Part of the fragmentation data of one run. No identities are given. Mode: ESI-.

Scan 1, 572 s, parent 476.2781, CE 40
214.100 100
476.280 54
279.233 41
78.958 34
300.990 27
408.184 21
272.236 19
171.008 13
152.996 12
340.219 10
258.883 7
253.986 7
287.721 7
103.057 7
326.076 6
64.081 6
311.096 6

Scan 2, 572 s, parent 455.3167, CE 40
112.985 100
455.321 74
214.090 52
114.989 40
109.066 38
250.968 31
214.052 19
182.978 18
301.257 15
248.962 14
290.990 11
301.006 11
451.238 11
213.954 11
214.134 9
107.050 8
214.122 8

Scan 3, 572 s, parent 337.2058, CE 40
337.206 100
96.959 42
300.997 7
269.215 3
79.957 2
316.988 2
276.991 2
122.975 2
132.979 2
296.998 2
268.984 1
256.988 1
200.968 1
67.997 1
252.991 1
146.907 1

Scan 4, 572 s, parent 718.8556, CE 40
300.981 100
169.970 24
710.716 23
516.360 23
174.957 22
184.110 22
197.215 22
184.221 21

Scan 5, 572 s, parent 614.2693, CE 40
301.004 100
478.299 56
281.252 55
506.598 19
80.079 18
103.966 17
76.052 16

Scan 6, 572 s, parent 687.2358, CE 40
279.237 100
255.236 95
300.997 60
227.204 49
78.958 44
483.274 43
289.921 33
79.058 32
79.064 30

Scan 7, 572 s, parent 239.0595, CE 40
223.028 100
102.956 71
91.021 7
74.989 6
112.986 5
218.989 5
149.010 3
239.062 2
190.993 2
170.945 2
178.993 2
206.997 2
171.103 2
195.009 1
88.931 1
132.907 1

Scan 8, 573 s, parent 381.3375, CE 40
381.338 100
335.332 35
214.078 3
214.052 2
335.287 1
333.321 1
363.333 1
301.007 1
300.967 1
379.326 1

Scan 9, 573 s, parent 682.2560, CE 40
300.976 100
478.295 37
301.018 29
281.253 26
430.799 19
243.773 17
90.043 15

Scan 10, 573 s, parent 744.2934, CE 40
301.002 100
281.251 29
710.961 26
112.985 22
702.395 18
68.017 16
255.234 16
425.811 16

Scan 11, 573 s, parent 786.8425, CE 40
300.980 100
711.172 38
711.051 34
109.898 16

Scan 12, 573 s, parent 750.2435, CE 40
300.982 100
301.038 34
270.016 33
340.228 33
661.139 32
394.740 30
331.001 30
546.297 29
194.948 29
175.203 26

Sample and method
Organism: Triticum aestivum
Mass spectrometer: Thermo Q Exactive HF-X Orbitrap
Run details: extract: 80% methanol; strain: Zhengmai 7698; method: negative polarity, C18; material: grain; cultivar: ZM7698; chromatography: Reversed phase; Thermo Hypersil GOLD C18 (100 x 2.1mm, 1.9um)
Title: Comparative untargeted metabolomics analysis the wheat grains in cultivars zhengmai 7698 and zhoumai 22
